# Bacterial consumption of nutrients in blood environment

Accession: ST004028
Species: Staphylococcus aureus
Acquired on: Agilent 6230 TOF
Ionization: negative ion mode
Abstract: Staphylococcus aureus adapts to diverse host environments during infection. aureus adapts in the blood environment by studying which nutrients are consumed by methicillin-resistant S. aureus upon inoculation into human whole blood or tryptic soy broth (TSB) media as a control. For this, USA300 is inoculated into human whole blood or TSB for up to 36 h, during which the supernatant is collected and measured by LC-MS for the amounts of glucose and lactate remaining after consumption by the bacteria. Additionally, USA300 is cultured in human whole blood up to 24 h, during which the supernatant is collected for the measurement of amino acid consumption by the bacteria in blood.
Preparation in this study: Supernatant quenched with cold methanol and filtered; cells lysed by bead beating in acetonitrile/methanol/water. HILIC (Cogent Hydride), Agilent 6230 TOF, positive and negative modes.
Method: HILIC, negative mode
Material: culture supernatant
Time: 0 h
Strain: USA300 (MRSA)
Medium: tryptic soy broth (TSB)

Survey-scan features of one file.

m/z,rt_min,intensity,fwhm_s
617.381,5.07,5.3e4,21
538.272,5.07,4.9e4,13
331.198,5.07,4.6e4,6
497.225,5.07,4.2e4,15
495.212,5.07,3.5e4,8
260.039,5.07,3.4e4,5
591.325,5.07,2.4e4,21
623.338,5.07,2.3e4,5
705.225,5.07,1.6e4,6
496.308,5.07,1.6e4,9
685.385,5.07,1.5e4,7
570.254,5.07,1.4e4,10
612.292,5.07,1.4e4,13
689.377,5.07,1.4e4,8
692.377,5.07,1.2e4,5
607.318,5.07,9.8e3,6
887.468,5.09,5.6e4,7
523.219,5.09,4.8e4,6
439.203,5.09,3.8e4,11
423.199,5.09,3.1e4,8
170.022,5.09,3.0e4,4
790.296,5.09,2.7e4,6
469.229,5.09,2.5e4,18
705.351,5.09,2.2e4,6
478.247,5.09,2.1e4,7
486.261,5.09,2.0e4,7
719.373,5.09,2.0e4,5
566.284,5.09,1.9e4,6
651.346,5.09,1.8e4,16
434.228,5.09,1.6e4,8
88.040,5.09,1.6e4,5
624.307,5.09,1.5e4,6
609.316,5.09,1.4e4,9
707.356,5.09,1.2e4,5
637.328,5.09,1.1e4,8
618.266,5.11,5.7e4,4
643.336,5.11,4.9e4,9
392.114,5.11,4.1e4,6
564.289,5.11,3.2e4,6
578.297,5.11,3.1e4,21
